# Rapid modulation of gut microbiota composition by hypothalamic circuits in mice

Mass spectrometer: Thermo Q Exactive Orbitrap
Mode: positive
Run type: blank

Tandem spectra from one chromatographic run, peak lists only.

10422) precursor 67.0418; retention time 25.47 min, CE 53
56.823 / 61, 63.348 / 100, 64.527 / 58, 65.328 / 60

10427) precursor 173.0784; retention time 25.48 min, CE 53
55.905 / 68, 91.002 / 68, 98.123 / 71, 173.079 / 100

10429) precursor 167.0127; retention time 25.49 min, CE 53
63.467 / 60, 65.532 / 65, 71.433 / 64, 92.004 / 89, 106.320 / 65
108.362 / 82, 122.529 / 79, 132.392 / 77, 150.593 / 100, 159.639 / 63

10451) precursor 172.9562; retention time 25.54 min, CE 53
76.027 / 63, 92.001 / 96, 92.005 / 100, 94.032 / 67

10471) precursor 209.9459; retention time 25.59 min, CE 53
50.227 / 65, 60.832 / 70, 92.003 / 100, 128.688 / 80, 207.052 / 88

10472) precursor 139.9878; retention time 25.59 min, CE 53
50.438 / 62, 59.788 / 65, 62.751 / 87, 63.809 / 78, 67.773 / 76
81.081 / 78, 92.003 / 98, 125.050 / 100, 137.349 / 81

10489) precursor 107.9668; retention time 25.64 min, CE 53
53.361 / 82, 93.139 / 100

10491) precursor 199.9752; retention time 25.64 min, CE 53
53.697 / 64, 65.033 / 70, 67.417 / 89, 67.571 / 73, 71.141 / 78
72.728 / 82, 81.214 / 96, 92.004 / 100, 184.461 / 88

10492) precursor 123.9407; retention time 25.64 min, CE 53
77.091 / 100, 78.951 / 56, 116.013 / 53

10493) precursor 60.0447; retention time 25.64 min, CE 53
60.045 / 6, 60.056 / 2, 60.081 / 100

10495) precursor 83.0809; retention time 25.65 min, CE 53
59.288 / 100

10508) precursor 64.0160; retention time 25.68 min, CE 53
50.266 / 39, 64.018 / 100

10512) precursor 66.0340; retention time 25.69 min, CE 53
53.891 / 3, 66.034 / 100

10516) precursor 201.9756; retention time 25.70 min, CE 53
78.959 / 89, 92.633 / 83, 113.904 / 100, 130.246 / 89, 143.604 / 92

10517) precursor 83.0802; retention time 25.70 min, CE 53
58.524 / 92, 61.732 / 87, 65.025 / 94, 72.713 / 100

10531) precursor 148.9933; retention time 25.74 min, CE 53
54.274 / 66, 56.099 / 72, 56.683 / 67, 61.655 / 83, 99.465 / 100
107.967 / 89, 146.410 / 90

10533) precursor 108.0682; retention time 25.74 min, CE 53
77.879 / 62, 81.917 / 57, 92.002 / 100

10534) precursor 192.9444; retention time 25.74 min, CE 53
54.525 / 81, 67.759 / 81, 69.619 / 82, 80.589 / 85, 86.520 / 91
88.978 / 84, 102.757 / 89, 119.761 / 90, 149.697 / 99, 171.383 / 100

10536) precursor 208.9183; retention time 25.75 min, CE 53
54.927 / 70, 62.063 / 89, 96.059 / 86, 113.045 / 100, 122.148 / 85

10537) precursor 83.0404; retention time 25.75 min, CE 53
50.299 / 100, 54.539 / 62, 59.373 / 68, 63.673 / 74, 65.054 / 72
70.270 / 76

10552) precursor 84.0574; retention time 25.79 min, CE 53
71.000 / 100

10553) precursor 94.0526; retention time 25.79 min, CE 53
52.019 / 100, 53.026 / 59, 56.013 / 62, 92.004 / 55, 94.053 / 87

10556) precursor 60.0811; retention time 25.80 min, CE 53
60.045 / 9, 60.081 / 100

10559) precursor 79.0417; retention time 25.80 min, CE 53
50.777 / 4, 52.019 / 100, 53.003 / 4, 63.998 / 5, 70.817 / 4

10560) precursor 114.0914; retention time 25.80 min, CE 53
50.673 / 25, 59.694 / 26, 61.113 / 24, 65.781 / 27, 69.680 / 27
86.686 / 47, 96.487 / 26, 101.551 / 25, 114.091 / 100

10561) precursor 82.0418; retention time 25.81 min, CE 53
54.034 / 38, 55.038 / 100, 73.899 / 28, 76.932 / 31

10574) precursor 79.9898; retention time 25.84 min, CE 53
52.072 / 80, 69.013 / 100, 74.143 / 96

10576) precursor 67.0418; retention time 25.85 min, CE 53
54.476 / 83, 55.490 / 84, 56.553 / 80, 57.046 / 92, 57.320 / 84
60.584 / 100

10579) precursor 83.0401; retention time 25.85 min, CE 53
50.316 / 79, 50.534 / 84, 61.087 / 80, 76.857 / 100

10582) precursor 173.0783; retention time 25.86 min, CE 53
76.974 / 36, 92.003 / 57, 150.133 / 35, 173.078 / 100

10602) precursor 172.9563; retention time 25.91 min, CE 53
50.034 / 72, 92.001 / 100, 99.922 / 92, 140.163 / 96

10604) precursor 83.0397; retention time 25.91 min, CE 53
75.080 / 92, 76.101 / 94, 76.943 / 100

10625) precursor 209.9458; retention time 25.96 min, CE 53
52.989 / 67, 58.009 / 80, 89.040 / 85, 100.914 / 100, 195.168 / 100

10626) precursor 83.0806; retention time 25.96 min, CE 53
74.096 / 100

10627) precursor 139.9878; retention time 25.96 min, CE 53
51.652 / 79, 53.299 / 86, 55.735 / 91, 57.361 / 95, 73.162 / 92
112.543 / 100

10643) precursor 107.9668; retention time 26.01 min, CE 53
52.037 / 84, 70.044 / 100

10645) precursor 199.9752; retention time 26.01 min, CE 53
92.004 / 100, 100.990 / 85, 108.723 / 88, 118.653 / 77, 142.612 / 78
171.523 / 77

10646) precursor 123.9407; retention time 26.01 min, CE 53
53.012 / 69, 77.091 / 100, 83.060 / 93

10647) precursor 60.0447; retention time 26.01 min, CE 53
60.045 / 9, 60.056 / 2, 60.081 / 100

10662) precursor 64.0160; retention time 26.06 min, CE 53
64.018 / 100

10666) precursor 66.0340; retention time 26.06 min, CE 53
55.363 / 3, 59.047 / 3, 60.300 / 3, 62.904 / 3, 63.811 / 3
66.034 / 100

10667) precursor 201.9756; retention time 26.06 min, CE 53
53.766 / 100

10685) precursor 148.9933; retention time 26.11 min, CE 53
55.142 / 91, 59.014 / 78, 62.449 / 83, 71.743 / 80, 77.079 / 100
99.102 / 78, 106.812 / 84, 122.561 / 84, 143.339 / 97, 145.244 / 96

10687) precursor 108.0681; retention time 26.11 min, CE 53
51.766 / 36, 53.987 / 34, 56.254 / 39, 56.882 / 34, 57.137 / 40
69.612 / 38, 70.534 / 45, 83.527 / 41, 91.807 / 41, 92.002 / 100

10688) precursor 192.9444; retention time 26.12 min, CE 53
53.911 / 90, 62.846 / 85, 80.507 / 100, 90.468 / 82, 92.004 / 90

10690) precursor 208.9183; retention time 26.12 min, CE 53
56.545 / 84, 59.311 / 71, 65.014 / 77, 117.121 / 89, 138.633 / 100
142.638 / 82, 148.472 / 89

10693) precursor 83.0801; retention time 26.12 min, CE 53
63.559 / 66, 66.895 / 81, 76.193 / 100

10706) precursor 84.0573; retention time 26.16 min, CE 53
56.050 / 85, 74.097 / 85, 84.056 / 100

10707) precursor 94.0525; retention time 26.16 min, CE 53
52.019 / 100, 56.635 / 70, 59.112 / 68, 71.832 / 71, 91.623 / 55

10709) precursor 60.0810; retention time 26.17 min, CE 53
51.923 / 1, 57.042 / 1, 60.081 / 100

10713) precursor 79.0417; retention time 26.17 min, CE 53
52.019 / 100, 53.003 / 6, 63.998 / 12, 66.034 / 6, 74.533 / 5
76.742 / 4, 79.042 / 7

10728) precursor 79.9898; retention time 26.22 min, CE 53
50.444 / 69, 53.022 / 100

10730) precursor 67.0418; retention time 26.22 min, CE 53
66.034 / 70, 67.029 / 100, 67.037 / 14

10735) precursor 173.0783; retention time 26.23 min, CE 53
79.000 / 26, 92.003 / 34, 164.012 / 28, 173.080 / 100

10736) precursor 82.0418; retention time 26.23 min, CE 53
54.034 / 28, 55.037 / 100

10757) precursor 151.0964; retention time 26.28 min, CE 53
55.879 / 79, 59.208 / 98, 66.362 / 92, 73.551 / 100

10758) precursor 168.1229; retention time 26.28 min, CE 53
58.516 / 79, 71.670 / 91, 80.242 / 84, 90.469 / 85, 101.251 / 95
106.079 / 100, 116.941 / 92, 133.922 / 86

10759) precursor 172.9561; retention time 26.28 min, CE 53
83.012 / 55, 92.004 / 100, 92.047 / 65, 120.008 / 73, 145.909 / 67

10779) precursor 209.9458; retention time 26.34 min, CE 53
75.205 / 83, 81.010 / 75, 84.891 / 76, 92.242 / 84, 115.329 / 80
116.761 / 81, 131.502 / 97, 156.582 / 85, 173.387 / 88, 205.030 / 100

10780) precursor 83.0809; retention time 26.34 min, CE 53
55.575 / 40, 66.770 / 48, 74.096 / 100

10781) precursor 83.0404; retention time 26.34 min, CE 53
51.129 / 34, 54.794 / 36, 66.794 / 35, 71.689 / 37, 74.097 / 100
78.687 / 34

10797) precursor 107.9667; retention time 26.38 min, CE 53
53.167 / 92, 66.976 / 100, 80.521 / 88, 97.940 / 87

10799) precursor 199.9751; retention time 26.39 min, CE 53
50.738 / 69, 62.392 / 85, 70.113 / 83, 92.004 / 100

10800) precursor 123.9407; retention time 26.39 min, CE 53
52.631 / 63, 53.860 / 64, 68.562 / 60, 86.686 / 75, 97.436 / 58
97.661 / 100, 102.153 / 58

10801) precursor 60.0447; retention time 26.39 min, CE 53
60.045 / 10, 60.056 / 1, 60.081 / 100

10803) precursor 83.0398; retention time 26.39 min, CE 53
52.613 / 78, 64.922 / 89, 66.149 / 100

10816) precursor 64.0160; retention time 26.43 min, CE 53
60.715 / 62, 64.018 / 100

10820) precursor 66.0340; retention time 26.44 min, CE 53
51.285 / 3, 56.703 / 3, 60.800 / 2, 63.694 / 2, 66.034 / 100

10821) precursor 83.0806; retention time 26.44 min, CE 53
53.764 / 86, 58.242 / 89, 61.776 / 100, 72.649 / 88

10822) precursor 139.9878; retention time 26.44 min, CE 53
54.239 / 77, 61.941 / 78, 67.864 / 83, 72.427 / 89, 133.209 / 100

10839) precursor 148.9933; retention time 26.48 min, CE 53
53.084 / 73, 53.962 / 60, 72.738 / 80, 86.681 / 79, 92.003 / 100
127.550 / 79

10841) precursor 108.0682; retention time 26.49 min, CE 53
86.687 / 60, 92.003 / 100

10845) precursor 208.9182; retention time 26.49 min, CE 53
50.550 / 62, 59.820 / 52, 65.319 / 63, 78.210 / 62, 83.286 / 68
87.694 / 59, 92.003 / 100, 106.647 / 67, 108.815 / 61, 159.635 / 77

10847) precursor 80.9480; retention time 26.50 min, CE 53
53.998 / 40, 54.034 / 100

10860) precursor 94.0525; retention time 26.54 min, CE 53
52.019 / 100, 54.576 / 54, 55.105 / 47, 55.849 / 49, 71.502 / 57
72.045 / 48, 73.710 / 54, 94.053 / 81

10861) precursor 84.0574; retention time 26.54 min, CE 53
51.329 / 75, 52.768 / 68, 84.056 / 100

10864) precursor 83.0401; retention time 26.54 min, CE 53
58.941 / 66, 74.097 / 100, 74.829 / 86

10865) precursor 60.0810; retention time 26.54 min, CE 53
60.045 / 11, 60.056 / 2, 60.081 / 100

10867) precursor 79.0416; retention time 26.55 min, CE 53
52.019 / 100, 52.384 / 4, 58.842 / 4, 63.998 / 5, 69.153 / 6
79.042 / 9

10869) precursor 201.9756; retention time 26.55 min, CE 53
64.181 / 61, 65.584 / 50, 67.675 / 56, 70.619 / 58, 92.001 / 100
99.761 / 64, 111.883 / 55, 162.926 / 65, 167.297 / 67, 195.545 / 68
199.631 / 64

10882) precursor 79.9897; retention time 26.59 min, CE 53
51.730 / 95, 76.041 / 100

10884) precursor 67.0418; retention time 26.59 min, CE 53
54.633 / 93, 63.252 / 100

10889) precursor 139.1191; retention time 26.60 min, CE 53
52.647 / 78, 54.260 / 87, 62.810 / 87, 64.463 / 91, 65.621 / 81
66.326 / 82, 69.626 / 83, 79.044 / 96, 80.229 / 100, 87.752 / 83
100.874 / 96, 103.096 / 87

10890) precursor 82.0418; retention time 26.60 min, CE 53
54.034 / 42, 55.038 / 100

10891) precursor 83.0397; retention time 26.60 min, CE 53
54.145 / 83, 56.045 / 100, 60.728 / 90, 66.539 / 92

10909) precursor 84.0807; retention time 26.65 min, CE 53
67.937 / 26, 84.081 / 100

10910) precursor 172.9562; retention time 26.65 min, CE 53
62.964 / 95, 152.045 / 100, 155.131 / 96

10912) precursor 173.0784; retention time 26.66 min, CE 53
63.621 / 32, 72.697 / 31, 75.834 / 35, 86.693 / 35, 91.773 / 34
173.079 / 100

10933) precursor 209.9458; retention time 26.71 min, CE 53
57.037 / 94, 65.509 / 96, 68.751 / 96, 71.570 / 88, 77.408 / 100
82.450 / 85, 134.785 / 88

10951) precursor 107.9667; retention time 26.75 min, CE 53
52.878 / 91, 59.119 / 88, 60.751 / 93, 71.611 / 99, 73.052 / 100

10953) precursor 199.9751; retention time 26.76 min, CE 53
65.737 / 77, 67.536 / 100, 189.793 / 91
